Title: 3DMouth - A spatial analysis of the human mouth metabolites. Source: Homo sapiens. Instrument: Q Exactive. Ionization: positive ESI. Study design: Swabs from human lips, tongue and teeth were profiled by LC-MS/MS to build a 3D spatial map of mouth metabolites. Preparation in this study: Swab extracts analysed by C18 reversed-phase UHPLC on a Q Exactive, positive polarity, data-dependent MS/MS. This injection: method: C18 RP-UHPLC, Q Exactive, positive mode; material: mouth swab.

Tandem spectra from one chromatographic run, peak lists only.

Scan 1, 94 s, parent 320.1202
87.0451 | 27.75
122.1451 | 12.21
129.0538 | 16.44
136.0630 | 15.34
163.0288 | 12.54
188.0809 | 13.94
207.0560 | 21.08
214.0621 | 52.14
217.1073 | 12.03
232.0688 | 100.00
233.0521 | 12.14
233.0734 | 66.12
251.0822 | 31.82
261.1342 | 54.28
277.0976 | 21.54
289.1297 | 20.50
303.0994 | 48.13
303.1446 | 25.70

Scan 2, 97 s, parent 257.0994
84.9608 | 1.46
87.0452 | 1.73
89.0610 | 1.72
95.0871 | 1.07
104.1084 | 1.68
120.0824 | 1.76
123.1183 | 1.55
140.0700 | 4.48
155.0720 | 4.72
162.0401 | 0.96
185.0509 | 0.93
186.8397 | 1.05
194.9458 | 1.00
197.8937 | 1.11
215.0939 | 1.57
234.9517 | 10.49
252.9649 | 1.05
257.0995 | 100.00

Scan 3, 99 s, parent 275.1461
86.0979 | 0.64
149.0721 | 0.87
155.0719 | 0.73
166.0990 | 0.73
197.8922 | 0.53
214.0586 | 2.84
234.9543 | 0.70
253.8852 | 1.54
275.1461 | 100.00

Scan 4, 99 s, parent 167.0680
84.9602 | 71.24
102.9706 | 21.90
105.9632 | 3.59
109.0649 | 3.96
111.0447 | 3.69
116.9663 | 35.23
120.0809 | 4.74
120.9810 | 12.19
123.0917 | 10.47
124.0757 | 5.08
126.0914 | 100.00
127.0754 | 9.28
127.0947 | 4.08
139.9820 | 29.17
143.9964 | 4.43
144.9612 | 9.69
149.0707 | 11.00
167.0677 | 13.73

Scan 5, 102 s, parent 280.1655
84.9609 | 2.52
87.0454 | 6.60
88.0762 | 100.00
89.0611 | 9.73
103.0405 | 8.93
103.0763 | 2.69
107.0719 | 12.15
133.0876 | 4.91
136.0619 | 9.58
149.0723 | 5.08
175.0520 | 4.82
175.0890 | 22.01
193.1001 | 69.53
194.1008 | 9.43
200.9216 | 4.14
219.0799 | 26.32
220.0812 | 2.41
237.0906 | 9.57

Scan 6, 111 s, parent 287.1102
111.0444 | 4.85
114.0914 | 4.54
116.9635 | 18.01
129.0547 | 3.84
132.9583 | 3.52
134.9739 | 16.78
158.1175 | 8.89
160.9895 | 9.30
163.0277 | 4.51
173.0805 | 3.85
173.9971 | 3.77
176.9842 | 7.22
179.0000 | 100.00
180.0024 | 8.45
181.0004 | 5.11
271.0258 | 24.52
272.0297 | 3.57
273.0639 | 8.15

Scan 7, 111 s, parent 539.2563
257.0743 | 5.41
257.0993 | 100.00
258.1027 | 11.71
273.0688 | 3.96
288.0346 | 4.01
289.0371 | 5.55
305.1146 | 2.99
305.1469 | 50.15
306.0356 | 4.49
306.1497 | 9.23

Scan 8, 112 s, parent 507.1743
145.0168 | 2.39
163.0276 | 21.88
181.0380 | 6.09
273.0641 | 100.00
274.0670 | 12.76
291.0746 | 41.06
292.0779 | 5.47
507.1743 | 2.79

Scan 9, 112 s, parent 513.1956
151.0341 | 17.68
173.0184 | 5.22
173.0805 | 2.81
253.0546 | 2.72
257.0499 | 13.06
257.0989 | 11.61
258.0515 | 2.47
259.0751 | 8.40
279.0812 | 100.00
280.0846 | 12.36
385.0971 | 3.04

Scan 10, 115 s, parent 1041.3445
279.0814 | 22.69
295.0461 | 21.52
313.0569 | 30.15
335.0386 | 45.56
423.0925 | 35.25
445.0735 | 20.48
463.0855 | 71.00
464.0907 | 12.39
467.0565 | 17.14
485.0650 | 9.53
529.1552 | 7.44
551.1387 | 73.58
552.1421 | 17.11
573.1201 | 100.00
574.1220 | 21.17
701.1673 | 91.31
702.1710 | 29.98
807.2238 | 15.39

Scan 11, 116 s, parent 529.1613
185.0126 | 8.84
225.0080 | 5.45
257.1039 | 7.34
273.0693 | 4.34
291.0795 | 2.33
295.0536 | 100.00
296.0588 | 9.17
297.0353 | 11.48
297.0623 | 2.31
313.0233 | 2.30
313.0566 | 56.49
314.0648 | 4.53
423.0992 | 2.05
529.1558 | 44.65

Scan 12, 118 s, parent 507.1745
145.0169 | 2.08
163.0276 | 20.63
181.0381 | 5.98
273.0641 | 100.00
274.0670 | 12.30
291.0747 | 39.48
292.0779 | 5.09
507.1730 | 2.86

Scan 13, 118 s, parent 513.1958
151.0341 | 15.55
173.0185 | 5.38
173.0832 | 2.17
253.0589 | 2.10
257.0500 | 10.76
257.0991 | 12.66
259.0750 | 7.28
279.0812 | 100.00
280.0847 | 12.98
385.0977 | 2.72

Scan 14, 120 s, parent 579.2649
214.0585 | 23.91
215.0656 | 3.26
301.0787 | 2.99
301.1267 | 100.00
302.1299 | 15.72

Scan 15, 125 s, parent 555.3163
145.0735 | 13.44
189.0661 | 6.00
289.1213 | 5.70
289.1519 | 100.00
290.1551 | 17.20

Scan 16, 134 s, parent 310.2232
75.1011 | 5.20
87.0455 | 4.85
89.0611 | 4.79
100.0772 | 7.70
103.0771 | 3.32
133.0875 | 3.34
149.0730 | 3.30
192.0793 | 2.92
219.1161 | 3.71
237.1230 | 15.15
238.1307 | 3.21
248.1434 | 7.64
265.1262 | 3.29
265.1656 | 100.00
266.1685 | 18.29

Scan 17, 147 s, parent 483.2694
83.0860 | 21.07
121.0761 | 2.30
123.0917 | 2.14
149.0708 | 12.83
167.0813 | 100.00
168.0849 | 10.14
193.0968 | 2.58
249.1593 | 11.72
250.1626 | 2.45

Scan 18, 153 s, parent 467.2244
466.2313 | 0.79
467.2248 | 100.00

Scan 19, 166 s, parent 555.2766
276.1927 | 2.34
555.2773 | 100.00

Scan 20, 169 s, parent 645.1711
84.9601 | 2.87
100.9913 | 2.29
119.0018 | 6.73
137.0121 | 3.53
145.0169 | 6.16
163.0276 | 67.63
164.0312 | 3.03
181.0382 | 19.30
191.0226 | 98.49
192.0260 | 5.42
209.0331 | 20.32
365.0652 | 100.00
366.0685 | 18.12
383.0758 | 18.92
384.0788 | 3.17

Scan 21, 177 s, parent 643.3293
84.0822 | 0.90
107.8745 | 1.07
150.8603 | 0.90
239.9339 | 0.89
277.0955 | 0.91
296.3341 | 0.88
509.3007 | 1.11
643.3303 | 100.00

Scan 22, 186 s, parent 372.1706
371.1671 | 100.00
372.1705 | 54.59

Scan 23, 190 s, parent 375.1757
99.0455 | 57.79
102.0921 | 17.41
155.0720 | 18.79
163.0296 | 18.35
194.0699 | 100.00
273.0685 | 45.31
301.1645 | 26.69

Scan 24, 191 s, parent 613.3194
612.3467 | 2.86
613.3193 | 100.00

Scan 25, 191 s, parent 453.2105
89.0610 | 0.96
145.0736 | 1.88
155.0723 | 2.82
173.0809 | 2.40
217.1075 | 1.52
239.0886 | 3.87
261.1338 | 1.23
289.0360 | 1.52
293.1368 | 17.25
294.1401 | 3.21
305.1523 | 1.58
319.1164 | 2.95
331.1259 | 10.44
332.1360 | 2.00
337.0888 | 1.45
337.1266 | 28.49
338.1300 | 5.75
453.2110 | 100.00

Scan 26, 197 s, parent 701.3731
701.3711 | 100.00

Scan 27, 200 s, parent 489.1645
145.0166 | 5.46
163.0276 | 22.42
181.0381 | 5.19
207.0537 | 3.97
251.0798 | 99.02
252.0831 | 9.85
255.0533 | 6.31
273.0641 | 39.06
274.0677 | 4.65
291.0746 | 9.75
317.0904 | 5.19
361.1165 | 39.09
362.1197 | 7.65
489.1644 | 100.00

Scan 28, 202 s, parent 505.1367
123.0917 | 12.05
167.1177 | 6.79
179.0000 | 56.74
245.0105 | 10.27
245.0470 | 19.62
267.0522 | 33.06
271.0259 | 61.47
272.0289 | 8.53
288.0285 | 46.83
289.0358 | 78.66
290.0383 | 13.10
306.0389 | 10.93
315.0520 | 15.56
355.0833 | 9.52
376.0810 | 7.25
377.0888 | 100.00
378.0916 | 21.91
505.1363 | 97.75

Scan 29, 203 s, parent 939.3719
163.0276 | 6.03
251.0799 | 48.10
252.0833 | 4.38
255.0537 | 2.98
273.0643 | 17.98
291.0750 | 5.55
317.0900 | 3.27
361.1165 | 25.10
362.1196 | 3.27
489.1640 | 100.00
490.1673 | 23.00
491.1681 | 2.74

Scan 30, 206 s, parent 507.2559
506.2558 | 1.77
507.2563 | 100.00

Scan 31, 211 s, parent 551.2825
550.2812 | 2.21
551.2827 | 100.00

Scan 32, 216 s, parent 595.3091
123.0935 | 0.69
595.3088 | 100.00

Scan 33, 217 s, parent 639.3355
331.1256 | 0.69
639.3352 | 100.00

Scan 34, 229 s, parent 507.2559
507.2562 | 100.00

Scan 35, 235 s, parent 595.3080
539.3043 | 0.71
595.3085 | 100.00

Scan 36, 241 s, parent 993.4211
89.0611 | 10.47
107.0718 | 25.02
111.0456 | 17.19
123.0933 | 27.73
149.0710 | 10.64
155.0701 | 56.49
173.0808 | 36.91
217.1068 | 74.90
218.1108 | 10.44
219.0762 | 100.00
220.0833 | 9.69
261.1330 | 20.53
268.0840 | 10.62
271.1552 | 9.77
281.1129 | 34.81
282.1203 | 7.82
435.1765 | 8.95
497.2140 | 29.88

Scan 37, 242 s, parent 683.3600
155.0702 | 0.71
683.3607 | 100.00

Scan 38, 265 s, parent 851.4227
155.0701 | 0.75
851.4237 | 100.00

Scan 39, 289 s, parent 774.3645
107.0707 | 9.92
111.0456 | 18.05
155.0701 | 100.00
156.0735 | 9.05
173.0808 | 35.99
217.1068 | 60.35
219.0762 | 66.75
220.0831 | 9.36
261.1329 | 16.80
281.1126 | 18.27
325.1387 | 8.97
389.1805 | 9.19
391.1493 | 6.32
433.2065 | 50.44
434.2090 | 12.42
435.1841 | 11.05
713.3120 | 21.08
714.3145 | 10.35

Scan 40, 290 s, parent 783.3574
83.0505 | 9.34
111.0456 | 46.36
129.0563 | 19.01
149.0729 | 19.04
155.0702 | 100.00
173.0833 | 56.59
185.0835 | 21.67
193.1001 | 11.26
217.1071 | 50.15
219.0763 | 13.21
259.1078 | 25.63
365.1703 | 10.90
389.1869 | 10.70
401.1808 | 20.98
433.2055 | 14.44
617.2802 | 33.69
618.2977 | 10.56
783.3518 | 21.61

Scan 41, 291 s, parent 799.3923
85.0775 | 6.47
87.0922 | 100.00
89.1088 | 11.40
111.0457 | 12.73
151.0979 | 10.77
153.1154 | 7.34
155.0724 | 63.96
173.0809 | 21.63
217.1069 | 34.77
219.0799 | 33.62
251.0802 | 17.80
261.1326 | 10.04
281.1128 | 10.82
361.1170 | 14.67
362.1197 | 7.57
433.2065 | 28.34
671.2862 | 10.68
713.3149 | 11.57

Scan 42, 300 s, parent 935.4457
155.0700 | 0.96
935.4449 | 100.00

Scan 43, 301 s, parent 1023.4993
155.0704 | 1.34
1023.4971 | 100.00

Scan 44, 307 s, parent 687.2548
85.0773 | 11.96
103.0769 | 35.68
111.0445 | 28.21
133.0874 | 11.53
149.0716 | 8.81
155.0702 | 100.00
163.0299 | 14.41
173.0834 | 50.30
193.0985 | 7.27
217.1107 | 39.66
219.0800 | 16.52
251.0800 | 54.74
261.1375 | 13.88
273.0643 | 47.80
288.1372 | 15.86
291.0799 | 12.19
361.1235 | 26.83
615.2162 | 10.57

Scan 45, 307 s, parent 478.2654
83.0505 | 7.64
89.0612 | 9.87
100.0535 | 7.35
103.0768 | 5.84
111.0444 | 22.41
127.0769 | 5.94
129.0561 | 6.87
133.0873 | 5.65
155.0702 | 100.00
156.0736 | 10.86
173.0833 | 29.86
208.1051 | 6.73
217.1105 | 29.57
261.1377 | 6.41
316.1538 | 3.64
389.1875 | 8.61
433.2065 | 53.37
434.2150 | 5.01

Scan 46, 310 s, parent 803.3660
89.0609 | 0.70
110.0728 | 2.55
111.0450 | 0.55
112.0883 | 1.11
155.0703 | 5.58
155.1314 | 1.82
173.0833 | 1.98
217.1069 | 3.05
219.0797 | 1.21
399.1668 | 0.64
450.1686 | 0.72
473.2058 | 0.62
543.2473 | 0.81
544.2561 | 0.61
615.2724 | 0.71
715.3271 | 1.23
759.3365 | 2.36
803.3658 | 100.00

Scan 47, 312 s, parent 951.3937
155.0703 | 1.58
777.3625 | 0.69
907.3943 | 1.79
908.4071 | 1.36
951.3932 | 100.00

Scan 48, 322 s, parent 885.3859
83.0496 | 5.82
111.0443 | 15.53
129.0547 | 4.98
155.0701 | 100.00
156.0734 | 8.83
173.0808 | 35.89
217.1068 | 39.40
219.0762 | 44.24
220.0795 | 5.66
261.1329 | 11.07
263.1021 | 4.93
281.1127 | 6.51
325.1390 | 7.71
389.1800 | 13.51
433.2065 | 13.79
435.1749 | 7.47
605.2801 | 6.65
885.3859 | 5.63

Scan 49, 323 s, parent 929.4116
83.0496 | 5.37
107.0705 | 4.64
111.0442 | 18.23
155.0701 | 100.00
156.0734 | 8.47
173.0807 | 30.32
217.1068 | 39.28
218.1101 | 4.50
219.0761 | 46.39
220.0793 | 5.56
261.1328 | 8.40
263.1021 | 4.42
281.1126 | 6.62
325.1389 | 7.42
389.1800 | 7.05
433.2062 | 18.51
435.1739 | 5.83
649.3057 | 7.38

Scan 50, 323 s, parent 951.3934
155.0723 | 0.62
759.3365 | 0.62
777.3504 | 0.75
907.4029 | 2.13
908.4023 | 1.28
951.3931 | 100.00

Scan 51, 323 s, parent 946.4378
83.0496 | 4.88
111.0442 | 15.62
155.0701 | 100.00
156.0734 | 8.67
173.0807 | 30.91
217.1068 | 40.75
219.0761 | 49.10
220.0793 | 5.74
261.1328 | 10.35
281.1126 | 10.05
325.1388 | 7.17
389.1800 | 7.32
433.2063 | 24.43
434.2096 | 5.85
435.1730 | 7.04
484.1828 | 5.71
649.3055 | 11.91
929.4106 | 7.50

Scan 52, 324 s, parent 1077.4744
83.0505 | 6.34
111.0456 | 20.97
149.0709 | 28.17
155.0701 | 100.00
156.0757 | 8.02
173.0808 | 28.00
175.0503 | 6.86
175.0867 | 7.98
193.0970 | 24.30
213.1019 | 8.89
217.1068 | 34.84
219.0762 | 34.84
259.1073 | 32.13
261.1330 | 7.94
303.1337 | 6.65
323.1134 | 6.68
365.1702 | 20.96
433.2061 | 13.11

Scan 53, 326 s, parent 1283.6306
89.0608 | 1.61
95.9959 | 1.34
111.0454 | 1.55
155.0700 | 10.72
156.0738 | 2.97
157.0760 | 1.62
173.0817 | 2.95
219.0804 | 1.24
219.1120 | 1.25
235.1218 | 1.29
316.1893 | 1.28
324.2027 | 1.62
380.8770 | 1.27
461.0034 | 1.39
526.8479 | 1.69
735.1205 | 1.50
1116.9939 | 1.84
1283.6234 | 100.00

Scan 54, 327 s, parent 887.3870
155.0722 | 1.04
887.3870 | 100.00

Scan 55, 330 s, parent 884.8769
83.0496 | 7.54
111.0442 | 15.45
155.0701 | 100.00
156.0734 | 30.40
157.0751 | 8.32
173.0806 | 18.99
174.0840 | 6.65
217.1067 | 18.13
218.1101 | 8.34
251.0797 | 10.98
273.0640 | 7.46
361.1163 | 4.99
430.1667 | 5.67
452.1797 | 60.69
452.6813 | 32.93
453.1824 | 12.37
867.4108 | 22.06
868.4140 | 8.39

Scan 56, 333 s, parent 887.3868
155.0721 | 0.59
887.3874 | 100.00

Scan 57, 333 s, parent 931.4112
83.0505 | 0.94
111.0456 | 1.84
155.0701 | 8.88
156.0757 | 1.18
173.0807 | 3.47
217.1070 | 3.20
219.0797 | 1.91
433.2118 | 0.91
452.1857 | 0.75
931.4133 | 100.00

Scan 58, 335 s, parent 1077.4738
83.0496 | 6.93
111.0456 | 20.43
149.0708 | 28.37
155.0701 | 100.00
156.0734 | 6.62
173.0808 | 26.03
175.0868 | 6.53
193.0970 | 26.20
217.1068 | 31.32
219.0762 | 33.62
231.1163 | 7.59
241.0966 | 6.97
259.1073 | 32.64
261.1329 | 7.82
303.1331 | 7.32
365.1702 | 23.40
433.2063 | 10.60
581.2708 | 7.60

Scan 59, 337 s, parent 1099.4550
83.0505 | 1.95
111.0444 | 4.54
113.0610 | 0.90
155.0702 | 24.91
173.0833 | 8.16
217.1069 | 8.95
219.0765 | 9.49
263.1048 | 1.54
325.1451 | 1.02
337.2787 | 1.10
389.1790 | 3.34
433.2076 | 3.38
649.3121 | 1.10
777.3612 | 0.99
925.4295 | 2.21
951.4103 | 1.88
952.4219 | 0.93
1099.4563 | 100.00

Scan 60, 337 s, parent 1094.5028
111.0456 | 20.01
149.0709 | 28.52
155.0701 | 100.00
156.0758 | 8.07
173.0808 | 26.20
193.0971 | 24.18
217.1069 | 38.09
219.0762 | 35.21
231.1129 | 6.98
241.0966 | 6.82
259.1074 | 36.50
261.1332 | 7.74
303.1393 | 7.83
365.1703 | 25.93
433.2060 | 14.72
581.2713 | 9.21
1077.4744 | 15.48
1078.4799 | 11.45

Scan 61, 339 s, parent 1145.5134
83.0497 | 6.45
111.0443 | 17.38
127.0753 | 3.83
129.0546 | 5.16
155.0701 | 100.00
156.0734 | 7.77
173.0808 | 26.22
199.0964 | 3.33
217.1068 | 31.32
219.0762 | 31.88
220.0794 | 3.66
261.1328 | 6.96
281.1127 | 3.26
325.1390 | 3.69
389.1800 | 6.62
433.2065 | 13.17
435.1739 | 4.01
649.3058 | 6.60

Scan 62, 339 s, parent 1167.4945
109.1275 | 0.84
111.0459 | 0.94
155.0725 | 5.83
188.0887 | 0.99
217.1095 | 1.77
292.9351 | 1.05
370.1761 | 1.04
574.6908 | 0.96
689.3091 | 1.10
1167.4932 | 100.00

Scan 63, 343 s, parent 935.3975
89.0611 | 1.16
103.0766 | 2.55
111.0457 | 3.05
129.0556 | 1.06
133.0878 | 0.62
155.0702 | 11.18
156.0757 | 0.64
173.0834 | 3.71
217.1103 | 3.19
219.0792 | 0.93
225.1173 | 0.70
251.9337 | 0.60
261.1349 | 0.66
286.3135 | 0.71
344.9794 | 0.63
743.3484 | 0.79
891.4249 | 2.21
935.3983 | 100.00

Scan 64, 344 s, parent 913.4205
83.0506 | 5.51
89.0612 | 7.29
101.0615 | 5.08
103.0770 | 6.46
111.0458 | 23.14
129.0567 | 9.80
155.0726 | 100.00
156.0762 | 9.23
173.0836 | 43.16
199.0998 | 5.58
217.1108 | 40.60
219.0802 | 29.83
261.1336 | 9.03
389.1881 | 8.58
417.2117 | 8.64
433.2070 | 9.41
633.3243 | 5.20
865.4104 | 5.90

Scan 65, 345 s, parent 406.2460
83.0496 | 4.01
85.0653 | 4.86
111.0442 | 6.57
127.0755 | 4.91
129.0910 | 54.44
130.0943 | 4.91
155.0701 | 100.00
156.0735 | 10.31
173.0809 | 10.59
189.1268 | 3.21
217.1068 | 12.87
271.2043 | 2.04
301.1640 | 4.48
345.1903 | 53.66
346.1936 | 13.02
389.1801 | 20.36
390.1838 | 4.85

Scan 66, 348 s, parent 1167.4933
155.0722 | 2.85
173.0829 | 0.54
217.1091 | 0.62
219.0795 | 0.96
473.2068 | 0.58
689.3091 | 1.10
993.4750 | 0.55
1123.4999 | 2.09
1124.5334 | 1.54
1167.4926 | 100.00

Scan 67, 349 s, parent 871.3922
155.0721 | 0.95
871.3921 | 100.00

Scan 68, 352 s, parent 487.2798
117.0912 | 2.87
119.0857 | 2.29
123.0805 | 100.00
124.0838 | 9.91
155.0700 | 2.87
175.0501 | 11.25
193.0606 | 42.16
194.0640 | 4.66
233.0916 | 3.06
297.1230 | 10.10
298.1260 | 2.73
315.1333 | 24.95
316.1364 | 5.39
333.1437 | 2.84
355.1644 | 3.16
411.2273 | 45.12
412.2305 | 15.44

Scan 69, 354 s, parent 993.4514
83.0496 | 7.40
101.0600 | 2.50
111.0442 | 17.13
127.0754 | 4.33
129.0546 | 5.60
155.0701 | 100.00
156.0734 | 8.69
173.0807 | 42.29
174.0841 | 3.67
199.0962 | 3.31
217.1068 | 29.76
218.1102 | 3.09
345.1539 | 4.34
389.1800 | 13.13
390.1834 | 2.55
433.2064 | 4.70
605.2796 | 4.12
993.4484 | 4.36

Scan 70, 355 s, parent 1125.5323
83.0496 | 6.98
111.0443 | 15.06
127.0754 | 4.21
129.0546 | 4.64
137.0595 | 2.27
155.0701 | 100.00
156.0734 | 8.37
173.0807 | 24.40
199.0963 | 3.13
217.1067 | 23.38
218.1102 | 2.73
261.1328 | 5.52
389.1802 | 5.31
433.2064 | 6.76
477.2318 | 2.00
649.3058 | 2.57
1125.5295 | 2.10

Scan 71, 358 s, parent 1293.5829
83.0497 | 5.89
111.0456 | 18.12
149.0709 | 25.24
155.0701 | 100.00
156.0759 | 7.53
173.0808 | 26.10
175.0868 | 7.76
193.0971 | 21.92
213.1018 | 5.78
217.1068 | 30.76
219.0762 | 28.59
231.1126 | 7.64
259.1073 | 34.23
261.1330 | 7.50
303.1337 | 8.62
323.1129 | 6.09
365.1703 | 19.10
433.2064 | 12.03

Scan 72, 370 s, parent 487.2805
83.0860 | 5.40
123.0805 | 100.00
124.0838 | 9.00
175.0501 | 10.14
193.0606 | 57.57
194.0640 | 6.04
233.0917 | 2.04
297.1228 | 18.23
298.1263 | 4.25
315.1333 | 38.33
316.1367 | 7.04
355.1643 | 2.23
371.1961 | 6.28
411.2273 | 39.50
412.2304 | 13.28
453.2729 | 2.33

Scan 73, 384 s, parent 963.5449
155.0701 | 10.20
173.0807 | 2.83
217.1069 | 2.60
349.1883 | 14.34
350.1913 | 3.24
393.1780 | 49.80
394.1812 | 11.69
493.2669 | 100.00
494.2701 | 31.79
495.2726 | 2.80

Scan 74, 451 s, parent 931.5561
89.0603 | 2.15
103.0757 | 13.27
147.1013 | 3.19
155.0701 | 3.96
173.0825 | 1.33
621.3992 | 2.19
639.4072 | 8.37
640.4133 | 3.34
701.3582 | 3.04
702.3627 | 1.66
787.4704 | 47.71
788.4739 | 24.21
789.4760 | 3.97
813.4451 | 3.33
814.4540 | 1.39
831.4597 | 12.20
832.4644 | 6.32
931.5539 | 100.00
